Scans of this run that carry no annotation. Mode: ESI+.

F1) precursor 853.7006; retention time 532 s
Major, 30-100%: [818.4410,834.4601,835.3918,836.3188,837.3974]
Moderate, 5-30%: [325.8979,343.1476,418.9778,439.0355,456.0500,458.0234,590.0214,707.4283,819.3701,821.8345,822.9596,823.2054,824.0980]

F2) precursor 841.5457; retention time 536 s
Major, 30-100%: [441.0251,506.1912,805.2542,806.3361,822.3758,823.3614,824.0402]
Moderate, 5-30%: [287.8655,300.9163,402.9154,439.0747,448.0691,674.2412,724.1474,760.4197,808.3028,824.2975,825.3922]

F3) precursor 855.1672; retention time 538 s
Major, 30-100%: [452.9154,835.3622,836.4817,837.3967,838.2924,853.4315]
Moderate, 5-30%: [401.9315,409.0302,456.9824,468.9662,489.0226,660.1872,715.3044,800.2868,817.3524,818.3016,819.2354,837.8138]

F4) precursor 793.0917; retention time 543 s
Major, 30-100%: [245.0484,275.0251,333.1010,361.0291,378.9648,773.3692]
Moderate, 5-30%: [259.9663,286.9991,292.8973,318.9874,331.0350,343.0243,350.9442,377.0273,396.8954,679.3345,774.5143,775.2444]

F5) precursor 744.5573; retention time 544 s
Major, 30-100%: [386.9805,488.0773,725.4215,726.4066,727.3914]
Moderate, 5-30%: [336.9281,384.0827,387.8859,433.8967,434.9594,561.2181,657.3033,662.2895,680.1519,707.3970,716.2437,725.1497,728.2924]

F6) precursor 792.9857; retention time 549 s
Major, 30-100%: [480.2409,547.1823,568.1782,623.1828,737.6122,755.4250,756.5247,773.2728,773.5115,774.3845,775.3159,776.4962]
Moderate, 5-30%: [408.8656,421.9601,458.0535,728.3348,752.3657,774.6022]

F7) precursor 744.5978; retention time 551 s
Major, 30-100%: [311.0216,376.1469,378.0843,378.9761,453.0215,488.0645,489.8658,513.3342,657.2408,662.0843,702.5889,707.9947,708.4288,710.4036,725.1917,726.0912,726.3797,727.2095]

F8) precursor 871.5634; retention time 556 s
Major, 30-100%: [447.0943]
Moderate, 5-30%: [448.0723,852.3599,853.3793,854.4206]
Minor, 0-5%: [445.9426,470.0951,516.3114,550.0332]

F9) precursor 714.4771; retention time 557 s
Major, 30-100%: [438.1143,458.0628,462.9759,653.2688,695.4000,696.3141,697.3199,698.2560]
Moderate, 5-30%: [253.0300,287.0216,323.2087,440.8991,463.9916,624.3019,657.2949,678.0851,695.0117,696.5690]

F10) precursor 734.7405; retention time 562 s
Major, 30-100%: [716.5092,717.4797]
Moderate, 5-30%: [460.1111,698.5010,699.5139,718.4882]

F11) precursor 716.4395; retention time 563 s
Major, 30-100%: [386.9601,460.1422,697.2312,698.4893]
Moderate, 5-30%: [355.0317,365.9350,366.8538,371.0129,383.8427,384.9131,385.9663,418.1008,461.1211,524.0597,525.0286,525.9642,680.4417,699.4266]

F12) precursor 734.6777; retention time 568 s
Major, 30-100%: [716.4585,717.4483]
Moderate, 5-30%: [460.1160,698.4937,715.4672,718.3784]
Minor, 0-5%: [318.2339,517.2103,699.5146]

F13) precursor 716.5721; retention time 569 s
Major, 30-100%: [344.1683,460.0574,512.1688,680.5456,697.4048,698.4918,699.3527,700.4029]
Moderate, 5-30%: [230.9745,318.1426,375.0452,382.1353,384.9812,443.9997,658.3737,669.1000,681.2676,685.3350]

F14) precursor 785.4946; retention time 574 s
Major, 30-100%: [465.0328,512.1426,513.0616,766.3625,768.3876]
Moderate, 5-30%: [366.0227,419.0241,465.9467,506.8659,536.1518,703.4224,723.2582,748.4352,749.3921,766.6112,767.4697,768.5267,769.5496]

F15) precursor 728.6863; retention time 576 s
Major, 30-100%: [300.0894,694.3195,709.3961,710.4055,711.6152,712.3917]
Moderate, 5-30%: [282.2032,315.0842,342.2065,350.9309,434.1474,572.8657,645.2195,680.3661,692.1646,693.4294,710.5782,711.3740]

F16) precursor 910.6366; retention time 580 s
Major, 30-100%: [480.2243,498.2488]
Moderate, 5-30%: [455.1609,479.1410,481.2055,496.2639,499.2733,891.3781]
Minor, 0-5%: [497.0260,497.2593,893.4357]

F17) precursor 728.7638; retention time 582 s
Major, 30-100%: [694.4690,709.2966,709.5232,710.2178,710.4633,711.4756,712.3929]
Moderate, 5-30%: [298.0109,300.9785,332.9777,378.3056,450.4017,499.8968,572.2725,605.0844,634.4279,682.3016,698.1641]

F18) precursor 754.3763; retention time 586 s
Major, 30-100%: [734.5107,735.3367,736.5083,737.4471]
Moderate, 5-30%: [314.2941,475.0241,479.0530,495.9781,502.7555,592.1528,716.2932,717.4941,718.2524,719.4472,720.4300,735.5174,735.9927,738.5402]

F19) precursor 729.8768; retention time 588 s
Major, 30-100%: [710.4507,712.4155,713.3105]
Moderate, 5-30%: [239.9824,250.9761,281.9085,300.1295,345.0461,396.9518,472.0785,475.1469,487.1375,544.1343,657.0531,694.3925,711.4413,712.6498,713.5355]

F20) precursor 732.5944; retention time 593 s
Major, 30-100%: [344.1536,713.3389,714.3940,715.4622,716.3915]
Moderate, 5-30%: [333.9774,450.3844,458.0936,476.1088,477.0403,633.1486,649.0718,651.1552,672.3757,696.4047,697.3989,698.3848,714.5843]

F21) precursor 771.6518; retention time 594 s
Major, 30-100%: [419.0596,507.1564,645.2375,685.3362,736.5403,752.3737,753.4387,754.5261]
Moderate, 5-30%: [315.0042,330.9009,411.9387,412.9233,508.1286,513.9983,686.2314,687.2828,752.5502,755.4451]

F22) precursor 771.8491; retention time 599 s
Major, 30-100%: [752.5088,753.5042]
Moderate, 5-30%: [395.9671,412.0066,412.9753,478.1349,685.2682,734.5242,736.4796,754.4557,755.3989,766.3679]
Minor, 0-5%: [394.9978,735.5082]

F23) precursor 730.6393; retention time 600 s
Major, 30-100%: [547.1887,712.4086,714.4283]
Moderate, 5-30%: [283.1768,312.2003,332.8356,368.9479,455.9978,458.0650,474.0757,475.0102,667.3826,684.3994,694.3676,696.4693,711.2678,713.4142,714.5759]

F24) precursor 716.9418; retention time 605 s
Major, 30-100%: [318.1153,460.1046,698.5016,700.3887]
Moderate, 5-30%: [255.0098,300.1291,382.1281,418.1063,442.1334,461.0796,462.0560,680.4416,681.4066,682.3488,697.4130,699.4924]
Minor, 0-5%: [419.1187]

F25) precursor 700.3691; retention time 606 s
Major, 30-100%: [682.4366,683.3866]
Moderate, 5-30%: [297.0077,338.9997,438.1893,680.4261,681.3474,698.4338]

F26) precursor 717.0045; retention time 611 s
Major, 30-100%: [460.1002,698.4211,699.3550]
Moderate, 5-30%: [241.0572,245.0474,296.9946,318.1157,337.0864,355.0045,372.9599,382.1387,444.0260,461.1255,680.3987,682.5528,697.3389,700.3364,700.5410]

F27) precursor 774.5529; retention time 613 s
Major, 30-100%: [395.9729,396.9638]
Moderate, 5-30%: [347.9742,352.0457,369.9193,397.9407,413.9699,414.9684,415.9859,736.5441,738.4913,739.3706,754.3418,754.6819,755.4586,756.4415,757.3564,759.4279]

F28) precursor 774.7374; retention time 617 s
Major, 30-100%: [738.5142,755.3443,756.4516,757.4903]
Moderate, 5-30%: [300.0886,396.0297,398.9540,458.0703,470.8661,493.0531,497.0223,500.0325,547.1496,727.3607,739.4392,742.3788,758.5332,759.1203]

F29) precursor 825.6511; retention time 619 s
Major, 30-100%: [379.0479,411.0123,440.9406,780.4246,781.3502,788.3484,789.3693,806.3674,807.4368,808.4346]
Moderate, 5-30%: [333.0130,383.0152,414.0142,421.9275,422.9370,779.4658,791.2908,809.2411]

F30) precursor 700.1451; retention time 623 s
Major, 30-100%: [338.9816,344.1643,682.4324,683.3729]
Moderate, 5-30%: [227.0198,243.0202,278.9973,296.9871,321.0292,340.0180,345.1299,680.4163]
Minor, 0-5%: [244.9767,339.7016]

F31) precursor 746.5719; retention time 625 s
Major, 30-100%: [728.3869,729.3675]
Moderate, 5-30%: [710.4245,711.3455]
Minor, 0-5%: [727.3426]

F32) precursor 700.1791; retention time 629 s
Major, 30-100%: [339.0118,682.3895,683.4121]
Moderate, 5-30%: [245.0565,246.0451,337.0053,344.1432,355.0190,680.4161,681.3761,682.6016]
Minor, 0-5%: [295.0505,320.9848,339.9553,664.3584]

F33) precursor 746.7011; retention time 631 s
Major, 30-100%: [728.4025,729.3655]
Moderate, 5-30%: [486.1047,490.1113,491.0292,492.0940,710.4420,711.4240,727.4808,728.9376,730.4584]
Minor, 0-5%: [472.0488,479.8030]

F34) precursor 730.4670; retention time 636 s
Major, 30-100%: [712.4125,713.3531]
Moderate, 5-30%: [415.0490,450.0340,450.1844,456.0202,468.1785,474.0456,475.0715,503.0344,547.1665,548.1141,583.3346,614.2325,684.3026,694.4480,711.3752,714.4173]

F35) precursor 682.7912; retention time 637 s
Major, 30-100%: [339.0113,666.6132]
Moderate, 5-30%: [220.9946,237.0081,264.0384,277.0552,279.0535,282.2036,297.0367,298.0419,339.9758,344.0827,470.8036,601.2184,630.5361,648.4041,664.4179,665.3605]

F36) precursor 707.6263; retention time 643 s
Major, 30-100%: [525.1721,688.4424,689.4381,691.3565]
Moderate, 5-30%: [338.0535,370.0218,376.9283,423.3154,435.0424,506.2406,526.0995,619.1036,626.1708,646.3587,660.5558,675.3977,690.2302,690.4301]

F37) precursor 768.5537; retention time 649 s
Major, 30-100%: [508.1728,750.5232]
Moderate, 5-30%: [337.9174,354.9824,367.0520,439.0016,503.1385,509.0273,509.2747,512.1010,524.1649,525.1155,572.2462,687.1129,732.1899,738.3000,749.6962,751.3293]

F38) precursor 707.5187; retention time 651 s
Major, 30-100%: [688.4536,689.3204,690.4053]
Moderate, 5-30%: [200.9907,403.8966,488.1655,552.2242,553.3514,571.2719,645.3660,646.3970,672.5793,673.4279,675.1483,679.0840,686.1782,689.5593,691.1495]

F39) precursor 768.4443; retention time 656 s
Major, 30-100%: [354.9569,472.1128,508.2165,685.2994,748.4677,749.2927,750.4460,751.3800]
Moderate, 5-30%: [353.0091,367.0782,421.9516,467.2441,509.2799,514.0710,606.2439,686.3591,732.5085,751.1804]

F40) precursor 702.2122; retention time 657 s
Major, 30-100%: [670.3541,671.5070,682.3468,682.6300,683.3486,684.3448,685.3300]
Moderate, 5-30%: [300.0835,315.0417,333.0363,621.1022,641.1913,664.2863,664.5127,673.3310,683.9606,684.5673,686.4677]

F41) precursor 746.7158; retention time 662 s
Major, 30-100%: [728.4032,729.3381]
Moderate, 5-30%: [450.3058,471.9891,484.0418,486.1349,489.0819,648.3849,663.2327,681.1470,683.2563,696.3424,709.3953,710.3587,710.5598,727.3916,728.0435,730.3583]

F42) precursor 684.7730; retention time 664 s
Major, 30-100%: [666.5847,667.5382]
Moderate, 5-30%: [561.3242,601.3453,605.3728,648.4938,649.4592,665.3572,667.8650,668.6188]
Minor, 0-5%: [282.2925]

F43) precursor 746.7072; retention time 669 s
Major, 30-100%: [486.1812,728.3831,729.3697]
Moderate, 5-30%: [229.9293,270.9999,328.1404,468.1287,487.0637,487.2704,663.2619,665.1066,700.2548,709.2771,710.5409,711.5619,727.4692,728.5916,730.3405]

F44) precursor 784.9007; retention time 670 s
Major, 30-100%: [702.1290,746.8914,747.4548,748.3873,749.3586,765.4351,766.2968,766.5060,767.4785,768.4736]
Moderate, 5-30%: [388.9209,420.9890,513.8969,589.2280,599.3037,703.0463,750.4579,765.1229]

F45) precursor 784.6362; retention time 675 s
Major, 30-100%: [740.5228,765.2514,766.4483,767.4943,768.5049,782.5597]
Moderate, 5-30%: [399.9903,482.9591,506.1481,527.2409,549.2260,585.3992,673.8658,696.4290,721.4066,722.6394,751.5410,753.2662]

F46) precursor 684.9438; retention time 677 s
Major, 30-100%: [666.5805,667.6104]
Moderate, 5-30%: [282.1318,436.1473,648.6101,665.3611,666.9061,668.4968,668.6979]
Minor, 0-5%: [413.0088]

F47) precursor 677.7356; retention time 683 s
Major, 30-100%: [481.1332,597.1060,658.4028,659.3860,661.4565]
Moderate, 5-30%: [258.8347,298.9587,329.0057,407.0852,445.0596,462.1494,462.8287,544.3029,579.1038,598.2736,641.3164,660.5416,660.9007]

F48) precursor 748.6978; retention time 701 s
Major, 30-100%: [510.0269,511.0566]
Moderate, 5-30%: [271.8772,335.1514,353.1441,416.9782,442.9442,461.9424,512.1110,591.4205,592.3622,674.2072,701.4495,729.4825,730.5973,731.3826]
Minor, 0-5%: [400.9995,507.9841]

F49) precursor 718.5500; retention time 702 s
Major, 30-100%: [462.0546,625.2608,698.4836,699.3934,700.4771,701.3596]
Moderate, 5-30%: [405.0350,460.2205,464.0067,593.0844,627.2718,631.3965,643.3961,644.3218,670.5258,682.5486,684.4969,691.2657]

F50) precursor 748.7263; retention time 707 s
Major, 30-100%: [299.0026,385.9953,413.0861,437.1072,438.0453,453.1765,493.2768,509.9893,515.0511,570.3599,570.5535,709.3402,713.4472,729.2356,729.4503,730.3687,731.4228,732.3328]

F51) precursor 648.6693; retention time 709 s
Major, 30-100%: [488.2114,612.3783,630.3387]
Moderate, 5-30%: [392.1439,394.0752,441.0816,470.1206,489.2578,490.2342,514.1820,515.3372,516.2933,591.3353,594.3207,613.3505,614.3060,630.5312,631.4218]

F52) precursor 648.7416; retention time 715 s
Major, 30-100%: [488.2057,489.2555,514.2061,612.4011,613.4263,630.4274]
Moderate, 5-30%: [384.9875,441.0569,470.2782,490.2299,515.2845,516.2462,532.2404,533.2678,594.4027,595.4042,629.3085,631.4499]

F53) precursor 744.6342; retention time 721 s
Major, 30-100%: [339.0362,444.0009,488.0783,708.4051,726.4672,727.4343,728.4803]
Moderate, 5-30%: [425.9814,427.0669,427.9613,445.0147,446.0741,470.0578,489.0234,685.5023,709.4877,725.3626,725.6328]

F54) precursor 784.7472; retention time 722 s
Major, 30-100%: [765.5036,766.4810,767.4421,768.5206]
Moderate, 5-30%: [468.1205,470.1522,525.2098,526.2261,534.8345,548.2723,645.2414,701.2443,702.5026,720.4594,739.3979,747.2120,749.5921,753.4239]

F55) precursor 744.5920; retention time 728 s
Major, 30-100%: [339.9795,408.1160,488.0442,489.0741,661.0947,708.5115,709.2674,725.3974,726.5168]
Moderate, 5-30%: [260.9596,339.0880,348.9496,444.0192,573.2979,610.3970,664.2416,721.1202,728.6364]

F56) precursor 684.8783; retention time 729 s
Major, 30-100%: [666.6218,667.5914]
Moderate, 5-30%: [648.5583,649.6118,668.5427]

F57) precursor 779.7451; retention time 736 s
Major, 30-100%: [439.1351,524.0712,525.2064,526.2047,598.1782,697.9268,742.2180,760.4706,761.2653,762.2601]
Moderate, 5-30%: [374.9482,379.1161,441.1165,548.1471,634.3975,734.9594,747.1189,761.5042]

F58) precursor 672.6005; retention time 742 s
Major, 30-100%: [416.1266,654.4977]
Moderate, 5-30%: [300.1152,344.0926,345.0851,382.1464,417.1556,652.4018,653.4872,655.5038]
Minor, 0-5%: [398.1111,656.5591]

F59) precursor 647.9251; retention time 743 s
Major, 30-100%: [385.0049,441.0629,488.1906,591.2441,612.3939]
Moderate, 5-30%: [255.0103,290.9844,330.0215,346.9987,366.0961,489.1729,491.1951,565.1039,592.2607,594.4539,628.3339,629.3185,630.3714]

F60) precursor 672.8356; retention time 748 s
Major, 30-100%: [416.1842,417.1779,654.4711,655.4867]
Moderate, 5-30%: [296.0485,374.1212,382.2223,421.2461,422.1732,426.2630,439.0315,501.1528,532.3521,546.3451,569.0726,636.4913,653.2526,656.3548]

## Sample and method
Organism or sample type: Fungi
Instrument: amaZon X
Preparation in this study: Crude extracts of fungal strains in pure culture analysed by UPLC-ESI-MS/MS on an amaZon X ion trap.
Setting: root endosphere isolate
Material: crude extract of pure fungal culture
Method: UPLC-ESI-MS/MS, amaZon X
Title: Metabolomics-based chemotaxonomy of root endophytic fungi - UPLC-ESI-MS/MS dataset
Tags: Endophytes, Fungi
MassIVE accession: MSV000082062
